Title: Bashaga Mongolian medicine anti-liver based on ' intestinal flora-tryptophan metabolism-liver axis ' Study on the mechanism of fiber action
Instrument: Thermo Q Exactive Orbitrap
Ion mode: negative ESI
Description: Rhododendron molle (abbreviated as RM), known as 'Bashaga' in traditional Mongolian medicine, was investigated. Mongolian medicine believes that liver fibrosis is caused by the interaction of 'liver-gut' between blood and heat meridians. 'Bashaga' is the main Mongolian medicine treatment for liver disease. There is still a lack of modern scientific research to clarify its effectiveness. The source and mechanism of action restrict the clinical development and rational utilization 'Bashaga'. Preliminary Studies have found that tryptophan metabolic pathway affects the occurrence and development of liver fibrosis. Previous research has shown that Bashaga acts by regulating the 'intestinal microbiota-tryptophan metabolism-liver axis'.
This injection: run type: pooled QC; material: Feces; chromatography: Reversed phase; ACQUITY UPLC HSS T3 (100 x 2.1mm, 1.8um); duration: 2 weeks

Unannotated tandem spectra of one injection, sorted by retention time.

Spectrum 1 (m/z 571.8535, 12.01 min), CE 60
85.8718 [815]
158.1486 [773]
171.1328 [912]
186.1456 [918]
195.0985 [838]
265.7965 [898]
517.4252 [959]
562.2753 [999]

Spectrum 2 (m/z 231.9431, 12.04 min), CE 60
61.9869 [999]

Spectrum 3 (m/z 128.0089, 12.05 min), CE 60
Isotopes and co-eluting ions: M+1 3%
60.4783 [724]
62.4265 [696]
98.2858 [690]
99.9241 [999]
108.6499 [692]

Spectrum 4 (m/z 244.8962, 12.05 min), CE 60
61.9869 [999]

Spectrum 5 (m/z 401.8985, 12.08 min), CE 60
61.9869 [999]

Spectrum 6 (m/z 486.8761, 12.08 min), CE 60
74.8437 [615]
118.3535 [727]
159.5901 [800]
165.8037 [815]
471.4499 [999]

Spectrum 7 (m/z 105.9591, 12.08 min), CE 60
56.5334 [19]
63.9673 [20]
65.0130 [37]
92.5310 [24]
105.9591 [999]

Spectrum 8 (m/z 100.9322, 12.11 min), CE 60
99.9244 [999]
100.9245 [79]
100.9322 [81]
100.9595 [72]

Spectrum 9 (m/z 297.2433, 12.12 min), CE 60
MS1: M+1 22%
52.9238 [583]
61.9869 [999]
73.9431 [616]
107.9187 [634]
155.9904 [602]
170.9941 [579]

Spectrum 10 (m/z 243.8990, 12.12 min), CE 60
61.9870 [999]

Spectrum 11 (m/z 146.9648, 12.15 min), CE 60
61.9869 [999]

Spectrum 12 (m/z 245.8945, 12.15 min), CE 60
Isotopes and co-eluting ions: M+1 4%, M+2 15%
61.9869 [999]

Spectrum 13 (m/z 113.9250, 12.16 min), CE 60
97.9299 [999]
113.9249 [243]

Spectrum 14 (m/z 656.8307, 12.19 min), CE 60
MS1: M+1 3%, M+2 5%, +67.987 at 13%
92.3427 [999]
137.7118 [118]
155.7014 [145]
161.3730 [129]
233.6635 [138]
404.5926 [136]
521.0153 [235]

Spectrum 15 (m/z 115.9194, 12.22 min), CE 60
99.9244 [999]
100.9246 [81]
115.9195 [121]

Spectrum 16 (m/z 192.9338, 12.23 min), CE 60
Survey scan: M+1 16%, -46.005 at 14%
65.9970 [999]
76.9144 [159]
82.0422 [143]
99.9242 [783]
109.9327 [165]
125.9281 [160]
137.0054 [172]

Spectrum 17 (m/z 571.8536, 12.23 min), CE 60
90.9694 [759]
125.0327 [780]
327.9206 [800]
362.0381 [911]
432.0006 [999]
445.2701 [955]

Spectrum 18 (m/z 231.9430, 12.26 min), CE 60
61.9869 [999]

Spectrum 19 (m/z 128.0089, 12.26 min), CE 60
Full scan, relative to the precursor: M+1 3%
54.9189 [556]
57.1474 [606]
61.8656 [539]
62.4866 [489]
69.5188 [543]
83.5655 [482]
85.5932 [589]
99.9245 [999]
103.4601 [572]

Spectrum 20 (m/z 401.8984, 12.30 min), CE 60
61.9869 [999]

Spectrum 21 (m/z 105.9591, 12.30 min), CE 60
62.4901 [12]
65.0131 [28]
75.6083 [10]
80.6883 [12]
82.3473 [12]
87.1437 [16]
92.3417 [55]
105.9591 [999]

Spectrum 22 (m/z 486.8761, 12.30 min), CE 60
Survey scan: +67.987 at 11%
74.9401 [694]
88.0818 [736]
133.8764 [778]
160.0423 [858]
304.2632 [999]
420.2682 [879]

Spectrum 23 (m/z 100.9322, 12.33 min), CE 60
83.9294 [95]
100.9322 [999]

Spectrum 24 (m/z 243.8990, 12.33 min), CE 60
61.9869 [999]

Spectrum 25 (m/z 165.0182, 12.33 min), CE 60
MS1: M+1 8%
54.8134 [51]
61.4669 [67]
61.7917 [80]
61.9867 [125]
66.0083 [999]
89.9241 [453]
92.3411 [104]

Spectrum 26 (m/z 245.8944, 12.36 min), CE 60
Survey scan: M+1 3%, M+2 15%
61.9869 [999]

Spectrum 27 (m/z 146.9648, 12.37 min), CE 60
61.9869 [999]

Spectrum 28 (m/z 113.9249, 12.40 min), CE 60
97.9299 [999]
113.9249 [207]

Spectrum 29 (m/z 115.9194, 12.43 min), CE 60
99.9244 [999]
100.9245 [83]
115.9194 [123]

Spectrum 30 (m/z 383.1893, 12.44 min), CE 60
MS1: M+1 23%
61.9867 [110]
87.0844 [80]
99.9244 [999]
115.9191 [117]
116.9272 [880]
357.2960 [74]

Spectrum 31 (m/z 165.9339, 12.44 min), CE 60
52.9794 [52]
61.9868 [56]
66.0083 [999]
89.9242 [294]
91.9201 [68]

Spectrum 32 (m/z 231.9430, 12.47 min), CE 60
61.9869 [999]

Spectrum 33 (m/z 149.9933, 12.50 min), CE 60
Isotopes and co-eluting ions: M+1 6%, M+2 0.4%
55.7551 [661]
72.5865 [733]
74.9678 [659]
79.1506 [783]
92.3422 [999]
102.4489 [872]
106.5135 [805]
116.3894 [913]

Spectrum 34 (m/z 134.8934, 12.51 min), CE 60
99.9244 [999]
100.9244 [125]
134.8934 [407]

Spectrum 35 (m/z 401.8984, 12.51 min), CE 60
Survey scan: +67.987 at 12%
61.9869 [999]

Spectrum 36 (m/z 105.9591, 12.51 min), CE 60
52.0428 [21]
64.0052 [25]
65.0130 [82]
66.0339 [22]
105.9590 [999]

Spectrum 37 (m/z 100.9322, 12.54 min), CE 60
99.9245 [999]
100.9246 [83]
100.9322 [76]
100.9596 [65]

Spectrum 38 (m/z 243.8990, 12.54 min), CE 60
61.9869 [999]

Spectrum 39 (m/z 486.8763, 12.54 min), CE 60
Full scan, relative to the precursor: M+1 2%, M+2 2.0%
75.9667 [209]
76.6269 [188]
85.1700 [195]
87.6741 [213]
92.3449 [999]
129.6084 [220]
216.8422 [212]

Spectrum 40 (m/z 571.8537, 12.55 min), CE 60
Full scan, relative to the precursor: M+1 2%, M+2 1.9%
96.9949 [974]
100.9472 [854]
103.0367 [902]
106.8585 [922]
174.0502 [979]
251.9427 [999]
354.3992 [996]

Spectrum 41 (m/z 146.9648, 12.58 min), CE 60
61.9869 [999]

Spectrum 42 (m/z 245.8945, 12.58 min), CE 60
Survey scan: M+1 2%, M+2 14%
61.9870 [999]

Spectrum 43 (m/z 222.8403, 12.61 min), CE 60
61.9868 [140]
76.0657 [58]
99.9245 [999]
177.1342 [60]

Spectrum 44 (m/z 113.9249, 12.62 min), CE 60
97.9299 [999]
113.9249 [235]

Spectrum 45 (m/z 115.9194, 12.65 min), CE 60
99.9244 [999]
100.9244 [83]
115.9193 [136]

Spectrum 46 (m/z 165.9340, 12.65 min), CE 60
66.0083 [999]
71.9394 [53]
82.0458 [53]
126.9001 [63]

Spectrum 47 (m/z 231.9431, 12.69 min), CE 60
61.9869 [999]

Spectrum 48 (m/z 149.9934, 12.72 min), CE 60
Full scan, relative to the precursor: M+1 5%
52.3685 [434]
56.9030 [581]
61.9869 [633]
63.9911 [675]
81.3352 [517]
84.7716 [572]
92.3426 [999]

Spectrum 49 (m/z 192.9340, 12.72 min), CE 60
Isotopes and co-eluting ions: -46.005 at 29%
65.9970 [999]
84.8739 [136]
99.9243 [608]
125.9273 [184]

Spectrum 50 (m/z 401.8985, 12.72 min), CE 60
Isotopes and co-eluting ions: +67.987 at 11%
61.9869 [999]
92.3441 [51]

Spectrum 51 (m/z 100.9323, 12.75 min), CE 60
83.9296 [61]
100.9323 [999]

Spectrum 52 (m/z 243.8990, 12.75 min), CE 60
61.9869 [999]

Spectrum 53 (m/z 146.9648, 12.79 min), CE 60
61.9869 [999]

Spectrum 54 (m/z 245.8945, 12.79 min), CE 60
61.9869 [999]

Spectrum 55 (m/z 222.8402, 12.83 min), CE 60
99.9243 [999]
100.9248 [64]
147.1525 [51]

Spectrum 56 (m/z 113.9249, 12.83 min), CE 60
97.9299 [999]
113.9249 [232]

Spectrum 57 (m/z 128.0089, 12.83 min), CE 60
55.9533 [215]
58.1733 [236]
62.6170 [231]
75.7865 [204]
80.7724 [203]
99.9244 [999]
105.3541 [272]
115.2726 [248]

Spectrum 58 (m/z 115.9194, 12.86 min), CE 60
99.9244 [999]
100.9246 [71]
115.9193 [139]

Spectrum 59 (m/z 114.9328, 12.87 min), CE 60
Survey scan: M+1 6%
99.9244 [999]

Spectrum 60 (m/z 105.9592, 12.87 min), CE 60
62.6080 [42]
62.8686 [41]
64.8240 [42]
65.0130 [45]
87.7373 [46]
90.5021 [43]
96.8636 [45]
105.9590 [999]

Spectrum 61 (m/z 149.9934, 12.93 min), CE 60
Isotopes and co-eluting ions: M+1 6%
51.0602 [576]
51.3923 [606]
51.5514 [663]
58.3885 [784]
67.7120 [731]
73.3816 [853]
85.3452 [839]
118.8985 [999]
126.1347 [770]

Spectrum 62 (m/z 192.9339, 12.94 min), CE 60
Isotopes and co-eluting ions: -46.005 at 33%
65.9971 [999]
99.9242 [796]
109.9324 [274]
182.9642 [136]
189.1932 [172]

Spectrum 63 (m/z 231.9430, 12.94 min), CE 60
61.9869 [999]

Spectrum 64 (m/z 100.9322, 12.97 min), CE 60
83.9293 [109]
100.9321 [999]

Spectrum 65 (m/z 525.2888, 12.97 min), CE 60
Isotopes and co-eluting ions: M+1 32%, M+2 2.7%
79.9559 [999]
121.0645 [74]
149.0602 [302]
159.9659 [41]
173.9217 [41]
270.9431 [48]
365.4160 [44]
370.0256 [44]
520.9976 [58]

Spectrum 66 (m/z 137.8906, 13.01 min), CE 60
60.9269 [65]
61.9959 [74]
93.0333 [507]
99.9245 [999]
100.9244 [361]
101.9226 [170]
137.8909 [124]
